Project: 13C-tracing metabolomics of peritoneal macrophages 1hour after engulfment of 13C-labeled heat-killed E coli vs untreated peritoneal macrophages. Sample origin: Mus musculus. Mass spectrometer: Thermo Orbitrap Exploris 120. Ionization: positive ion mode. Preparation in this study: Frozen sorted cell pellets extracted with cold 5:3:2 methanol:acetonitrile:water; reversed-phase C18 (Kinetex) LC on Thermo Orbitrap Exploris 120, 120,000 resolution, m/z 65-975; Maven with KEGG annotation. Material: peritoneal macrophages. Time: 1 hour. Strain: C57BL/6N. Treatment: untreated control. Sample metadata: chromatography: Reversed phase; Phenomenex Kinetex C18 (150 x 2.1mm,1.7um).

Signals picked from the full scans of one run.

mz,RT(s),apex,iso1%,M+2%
97.076,183,6.5e5,-,-
101.071,183,5.6e5,-,-
112.087,183,5.1e5,-,-
101.035,183,3.3e5,-,-
95.061,183,1.4e5,-,-
129.066,183,1.2e5,-,-
70.065,183,1.2e5,-,-
109.076,183,1.0e5,-,-
86.079,183,1.0e5,-,-
110.522,183,9.4e4,-,-
126.103,183,8.3e5,-,-
413.324,183,4.3e5,23,-
113.108,183,2.5e5,-,-
408.368,183,1.5e5,26,-
253.216,183,6.6e4,-,-
708.512,183,7.2e5,51,14
482.361,183,1.7e5,27,-
393.206,183,1.2e5,-,-
415.188,183,1.2e5,-,-
706.594,183,5.9e4,-,-
369.298,184,2.9e5,-,-
80.037,184,2.8e5,-,-
439.150,184,1.7e5,23,-
228.196,184,2.1e5,21,-
244.191,184,1.6e5,-,-
226.180,184,1.3e5,-,-
364.342,184,9.3e4,-,-
408.309,184,6.0e4,-,-
706.497,185,3.4e5,53,-
163.098,185,3.2e5,-,-
793.528,185,1.6e5,53,-
190.109,185,1.2e5,-,-
177.113,185,1.2e5,-,-
175.098,185,8.8e4,-,-
394.239,185,7.8e4,-,-
504.343,185,3.3e5,23,-
792.554,185,2.6e5,46,-
165.113,185,2.5e5,-,-
123.079,185,2.2e5,-,-
192.124,185,1.7e5,-,-
796.620,185,1.4e5,51,-
794.569,185,1.4e5,-,-
519.450,185,1.4e5,-,-
412.189,185,1.1e5,-,-
96.068,185,9.2e4,-,-
110.522,185,9.0e4,-,-
854.569,185,6.6e4,-,-
753.588,185,5.8e4,-,-
780.552,185,1.2e6,51,-
680.481,185,1.1e6,46,11
663.454,185,1.1e6,43,12
806.568,185,8.6e5,47,-
728.521,185,7.0e5,44,-
832.584,185,7.0e5,51,-
768.589,185,6.8e5,47,-
752.521,185,4.9e5,42,-
768.552,185,4.9e5,-,-
746.510,185,4.7e5,48,-
804.552,185,4.1e5,52,-
835.667,185,3.6e5,46,14
816.589,185,3.2e5,46,-
794.606,185,3.1e5,-,-
140.068,185,3.0e5,-,-
766.573,185,2.5e5,42,-
726.505,185,2.5e5,40,-
740.521,185,2.5e5,46,-
830.568,185,2.3e5,58,-
856.584,185,2.1e5,68,-
726.463,185,2.1e5,50,-
742.537,185,2.0e5,43,-
790.574,185,2.0e5,57,-
740.557,185,1.9e5,51,-
836.616,185,1.9e5,45,-
742.573,185,1.9e5,48,-
76.160,185,1.8e5,-,-
858.599,185,1.8e5,45,-
86.952,185,1.7e5,-,-
818.605,185,1.6e5,50,-
792.589,185,1.3e5,60,-
828.552,185,1.3e5,57,-
546.488,185,1.3e5,33,-
802.537,185,1.2e5,-,-
842.604,185,1.1e5,45,-
788.558,185,1.1e5,-,-
809.651,185,1.0e5,57,-
80.618,185,9.8e4,-,-
778.537,185,9.6e4,-,-
738.542,185,9.1e4,-,-
797.589,185,8.8e4,-,-
714.506,185,8.1e4,-,-
76.271,185,7.8e4,-,-
814.536,185,7.5e4,53,-
87.064,185,7.3e4,-,-
860.614,185,7.2e4,-,-
814.575,185,6.8e4,-,-
714.542,185,6.6e4,-,-
136.048,185,6.2e4,-,-
90.067,185,6.2e4,-,-
840.590,185,5.8e4,-,-
701.410,185,7.7e4,33,-
438.298,186,9.7e4,-,-
587.413,186,7.8e4,-,-
110.071,187,7.0e5,-,-
101.035,187,3.3e5,-,-
76.039,187,8.9e4,-,-
543.387,187,7.2e4,-,-
367.336,187,8.3e5,28,-
112.087,187,4.6e5,-,-
499.361,187,9.4e4,-,-
455.335,188,6.9e4,-,-
90.977,188,8.9e5,-,-
780.023,189,6.7e4,-,-
161.082,189,1.2e5,-,-
726.539,189,9.5e4,-,-
793.528,189,8.3e4,46,-
206.140,189,8.0e4,-,-
527.678,189,7.7e4,70,-
167.129,189,2.8e5,-,-
155.129,189,2.0e5,-,-
169.145,189,1.6e5,-,-
526.026,189,7.5e4,87,-
124.087,190,1.2e6,-,-
87.092,190,1.2e6,-,-
97.076,190,9.2e5,-,-
99.056,190,9.1e5,-,-
110.071,190,8.7e5,-,-
111.092,190,8.2e5,6,-
101.071,190,7.5e5,-,-
113.071,190,6.7e5,-,-
151.098,190,3.4e5,-,-
138.103,190,3.1e5,-,-
113.108,190,2.4e5,-,-
140.118,190,2.1e5,-,-
74.060,190,2.0e5,-,-
70.065,190,1.4e5,-,-
86.080,190,1.3e5,-,-
142.134,190,9.3e4,-,-
103.087,190,8.7e4,-,-
511.351,190,7.0e4,55,-
139.098,190,6.2e4,-,-
128.118,190,1.2e6,6,-
126.103,190,1.1e6,5,-
90.977,190,8.2e5,-,-
112.087,190,6.8e5,-,-
153.113,190,6.4e5,-,-
99.092,190,4.4e5,-,-
136.087,190,2.5e5,-,-
131.082,190,1.6e5,-,-
125.107,190,1.6e5,-,-
758.009,190,1.2e5,69,-
513.003,190,9.8e4,71,-
119.082,190,8.8e4,-,-
137.082,190,8.5e4,-,-
79.029,190,9.4e4,-,-
756.033,190,7.0e4,-,-
760.488,190,6.9e4,-,-
123.079,190,2.1e5,-,-
738.474,191,8.2e4,80,-
735.996,191,2.0e5,76,-
733.519,191,1.4e5,80,-
684.203,191,5.8e4,-,-
711.505,191,1.8e5,91,-
713.983,192,2.4e5,78,-
716.461,192,9.3e4,85,-
686.541,192,7.3e4,-,-
691.970,193,3.7e5,73,-
689.492,193,2.7e5,86,-
694.448,193,1.6e5,73,-
691.497,193,7.0e4,-,-
471.366,193,1.1e5,28,-
99.056,193,1.2e6,-,-
124.087,193,1.2e6,-,-
87.092,193,1.1e6,-,-
97.076,193,9.3e5,-,-
113.071,193,8.2e5,-,-
101.071,193,6.2e5,-,-
111.092,193,6.2e5,-,-
122.071,193,3.5e5,-,-
140.082,193,2.9e5,-,-
95.061,193,1.8e5,-,-
656.227,193,7.8e4,67,-
628.195,194,5.6e5,45,34
633.151,194,5.1e5,53,35
669.957,194,4.8e5,78,-
385.178,194,4.1e5,-,-
667.479,194,3.7e5,70,-
672.435,194,2.4e5,63,-
642.516,194,1.1e5,-,-
647.472,194,7.1e4,-,-
453.166,194,9.2e4,-,-
726.539,194,8.5e4,-,-
110.522,194,7.5e4,-,-
647.944,194,5.5e5,79,-
153.113,194,4.8e5,-,-
151.098,194,2.9e5,-,-
650.422,194,2.5e5,71,-
167.129,194,2.5e5,-,-
165.113,194,2.5e5,-,-
155.129,194,1.9e5,-,-
149.082,194,1.7e5,-,-
161.082,194,1.4e5,-,-
169.145,194,1.4e5,-,-
598.489,194,1.3e5,33,-
603.445,194,1.0e5,-,-
110.071,195,9.0e5,-,-
128.118,195,8.9e5,5,-
101.071,195,6.4e5,-,-
163.098,195,4.3e5,-,-
129.066,195,1.7e5,-,-
90.977,195,9.9e5,-,-
645.466,195,4.0e5,61,-
111.522,195,9.3e4,-,-
553.390,195,3.4e5,35,-
531.408,195,1.0e5,-,-
726.540,195,8.9e4,-,-
625.931,195,8.1e5,67,-
623.453,195,5.1e5,70,-
628.408,195,3.4e5,61,-
554.463,195,1.6e5,28,-
559.418,195,1.5e5,32,-
603.918,197,8.5e5,73,-
601.440,197,5.9e5,64,-
606.395,197,4.0e5,62,-
515.392,197,2.2e5,27,-
510.437,197,1.4e5,35,-
99.056,197,1.1e6,-,-
110.071,197,9.9e5,-,-
97.076,197,8.1e5,-,-
101.071,197,6.4e5,-,-
111.092,197,5.4e5,-,-
122.071,197,3.2e5,-,-
129.066,197,1.8e5,-,-
115.050,197,1.7e5,-,-
95.061,197,1.7e5,-,-
96.068,197,9.2e4,-,-
76.039,197,8.6e4,-,-
101.035,197,5.3e5,-,-
86.080,197,1.6e5,-,-
584.382,198,4.0e5,63,-
471.366,198,2.5e5,28,-
466.410,198,9.7e4,-,-
581.904,198,1.0e6,60,-
579.427,198,7.1e5,69,-
110.522,198,1.0e5,-,-
427.339,198,2.8e5,26,-
422.384,198,8.7e4,-,-
111.522,198,1.0e5,-,-
559.891,199,1.1e6,53,-
562.369,199,5.0e5,54,-
99.092,199,3.6e5,-,-
138.103,199,2.9e5,-,-
140.118,199,2.0e5,-,-
139.098,199,6.6e4,-,-
128.118,199,1.2e6,7,-
99.056,199,1.2e6,3,-
126.103,199,1.0e6,6,-
97.076,199,8.9e5,4,-
153.113,199,7.1e5,6,-
111.092,199,7.0e5,6,-
112.087,199,6.7e5,-,-
101.071,199,6.5e5,-,-
163.098,199,6.4e5,-,-
557.413,199,6.4e5,61,-
151.098,199,4.6e5,-,-
167.129,199,4.3e5,-,-
123.079,199,4.0e5,-,-
165.113,199,3.9e5,-,-
122.071,199,3.9e5,-,-
161.082,199,2.6e5,-,-
152.118,199,2.2e5,-,-
149.082,199,2.1e5,-,-
95.061,199,2.1e5,-,-
192.124,199,1.9e5,-,-
179.093,199,1.8e5,-,-
179.129,199,1.8e5,-,-
177.113,199,1.7e5,-,-
190.109,199,1.7e5,-,-
98.072,199,1.7e5,-,-
181.145,199,1.6e5,-,-
178.109,199,1.4e5,-,-
148.087,199,1.4e5,-,-
109.076,199,1.4e5,-,-
180.124,199,1.4e5,-,-
154.134,199,1.3e5,-,-
150.103,199,1.3e5,-,-
175.098,199,1.3e5,-,-
160.074,199,1.2e5,-,-
202.109,199,1.1e5,-,-
208.156,199,1.0e5,-,-
204.124,199,8.2e4,-,-
200.093,199,7.9e4,-,-
135.079,199,7.7e4,-,-
176.106,199,7.7e4,-,-
127.087,199,6.6e4,-,-
235.166,199,6.4e4,-,-
134.071,199,5.7e4,-,-
385.178,199,4.6e5,-,-
453.166,199,1.0e5,24,-
383.313,200,2.1e5,28,-
537.878,200,9.8e5,66,-
535.400,200,6.0e5,55,-
540.356,200,4.6e5,65,-
386.182,200,8.6e4,-,-
515.865,201,7.6e5,64,-
518.343,201,4.7e5,44,-
513.387,201,4.4e5,53,-
493.852,202,6.5e5,55,-
496.330,202,3.6e5,56,-
491.374,202,3.2e5,58,-
128.118,203,1.0e6,-,-
126.103,203,9.3e5,-,-
97.076,203,8.9e5,-,-
110.071,203,7.8e5,6,-
113.071,203,7.7e5,-,-
111.092,203,6.9e5,-,-
101.071,203,6.2e5,-,-
112.087,203,5.6e5,-,-
153.113,203,5.5e5,-,-
123.079,203,3.8e5,-,-
113.108,203,2.6e5,-,-
149.082,203,2.1e5,-,-
152.118,203,1.6e5,-,-
194.140,203,1.4e5,-,-
192.124,203,1.3e5,-,-
179.129,203,1.3e5,-,-
154.134,203,1.2e5,-,-
471.839,204,4.6e5,56,-
474.316,204,2.8e5,51,-
469.361,204,1.4e5,69,-
920.689,204,5.8e4,-,-
111.092,204,6.0e5,-,-
284.295,204,4.7e5,19,-
110.522,204,7.8e4,-,-
87.092,204,1.1e6,3,-
124.087,204,1.1e6,-,-
99.056,204,8.8e5,-,-
110.071,204,7.8e5,-,-
97.076,204,7.6e5,4,-
101.071,204,6.5e5,-,-
138.103,204,2.2e5,-,-
74.060,204,2.1e5,-,-
452.303,205,1.6e5,58,-
876.663,205,7.4e4,45,-
110.020,205,9.7e5,-,-
449.825,205,1.5e5,60,-
310.310,205,1.4e5,23,-
90.977,206,1.2e6,-,-
832.636,206,8.3e4,-,-
529.408,206,6.9e4,-,-
537.420,206,6.3e4,-,-
837.592,206,8.1e4,-,-
167.129,207,5.5e5,-,-
151.098,207,5.4e5,-,-
155.129,207,4.5e5,-,-
138.103,207,3.5e5,-,-
169.145,207,3.3e5,-,-
161.082,207,3.3e5,-,-
152.118,207,3.2e5,-,-
140.118,207,3.1e5,-,-
149.082,207,2.8e5,-,-
125.107,207,2.6e5,-,-
194.140,207,2.5e5,-,-
179.129,207,2.4e5,-,-
101.108,207,2.3e5,-,-
131.082,207,2.3e5,-,-
181.145,207,2.2e5,-,-
154.134,207,2.2e5,-,-
177.113,207,2.0e5,-,-
192.124,207,2.0e5,-,-
180.124,207,1.9e5,-,-
150.103,207,1.8e5,-,-
190.109,207,1.5e5,-,-
208.156,207,1.5e5,-,-
142.134,207,1.3e5,-,-
206.140,207,1.3e5,-,-
166.134,207,1.2e5,-,-
193.145,207,1.1e5,-,-
176.093,207,1.1e5,-,-
171.160,207,8.9e4,-,-
156.150,207,8.6e4,-,-
139.123,207,8.5e4,-,-
189.113,207,7.4e4,-,-
134.071,207,7.1e4,-,-
169.108,207,6.8e4,-,-
156.113,207,6.3e4,-,-
183.124,207,5.8e4,-,-
540.406,207,7.2e4,-,-
99.056,207,9.3e5,-,-
101.035,207,4.9e5,-,-
793.564,207,8.9e4,-,-
605.383,207,5.9e4,-,-
448.291,207,5.9e4,-,-
515.413,208,1.1e6,32,-
153.113,208,8.6e5,-,-
226.951,208,7.2e5,-,-
113.071,208,6.8e5,5,-
163.098,208,6.0e5,-,-
122.071,208,4.5e5,-,-
165.113,208,4.4e5,-,-
72.081,208,1.4e5,-,-
